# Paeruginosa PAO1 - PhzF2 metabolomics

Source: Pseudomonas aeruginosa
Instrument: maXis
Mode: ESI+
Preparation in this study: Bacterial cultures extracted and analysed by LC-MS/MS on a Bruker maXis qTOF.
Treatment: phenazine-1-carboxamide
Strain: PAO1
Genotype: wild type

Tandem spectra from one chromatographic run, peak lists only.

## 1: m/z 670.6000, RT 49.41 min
DOMINANT (over 50%): 670.609. MINOR (up to 15%): 668.573	667.581	606.400	537.360	498.913	430.912	397.194	362.930	311.293	301.217	296.942	265.962	242.922	226.953	175.096	158.964	153.001	129.995	104.980.

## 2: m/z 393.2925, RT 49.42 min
DOMINANT (over 50%): 393.296	149.021. INTERMEDIATE (15 to 50%): 391.190	333.132	281.177	265.270.

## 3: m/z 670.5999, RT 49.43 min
DOMINANT (over 50%): 670.607. MINOR (up to 15%): 667.560	634.878	511.363	498.886	430.914	393.312	392.315	363.935	362.928	309.266	300.291	294.941	292.918	265.960	226.953	197.981	168.066	158.965	137.005	124.011.

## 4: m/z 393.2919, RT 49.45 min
DOMINANT (over 50%): 393.296	184.074. INTERMEDIATE (15 to 50%): 391.173	264.267	257.150	188.977	150.024	149.022	129.992.

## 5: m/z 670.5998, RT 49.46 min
DOMINANT (over 50%): 226.953. INTERMEDIATE (15 to 50%): 668.585	661.956	511.373	499.907	430.923	362.927	347.292	327.298	308.199	294.933	265.962	264.258	158.965	139.002	129.992	121.016. MINOR (up to 15%): 667.556	605.505.

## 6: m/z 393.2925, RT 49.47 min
DOMINANT (over 50%): 393.296	281.170. INTERMEDIATE (15 to 50%): 391.191	337.101	282.183	233.102	178.980	149.020	125.001.

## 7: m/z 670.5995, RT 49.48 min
DOMINANT (over 50%): 670.609. MINOR (up to 15%): 430.912	362.923	308.161	294.943	265.957	264.928	227.957	226.951	168.064	158.968	149.132	138.052	129.987.

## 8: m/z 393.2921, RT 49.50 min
DOMINANT (over 50%): 393.294	281.167	149.023. INTERMEDIATE (15 to 50%): 236.239	167.067	158.962.

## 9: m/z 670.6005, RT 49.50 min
DOMINANT (over 50%): 670.605. MINOR (up to 15%): 668.065	652.590	605.516	527.346	374.291	362.919	265.962	257.155	226.949	158.965	142.937	129.986	126.048.

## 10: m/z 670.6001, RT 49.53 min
DOMINANT (over 50%): 226.951. INTERMEDIATE (15 to 50%): 498.904	430.906	265.962	264.273	158.966. MINOR (up to 15%): 603.526	511.382	391.307	385.212	362.922	227.954	176.977	141.111	121.017	108.089.

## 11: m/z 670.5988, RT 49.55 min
DOMINANT (over 50%): 362.929	226.953. INTERMEDIATE (15 to 50%): 667.566	654.924	641.479	605.590	599.552	596.207	511.377	430.914	333.951	294.941	265.965	227.958	158.965	151.074.

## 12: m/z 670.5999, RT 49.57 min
DOMINANT (over 50%): 430.915	362.929	226.951	158.962. INTERMEDIATE (15 to 50%): 668.688	667.544	652.600	431.283	393.298	391.313	330.245	294.937	242.931	228.957	227.962	226.981	218.912	206.139	179.146	172.019	160.970	138.055	90.980.
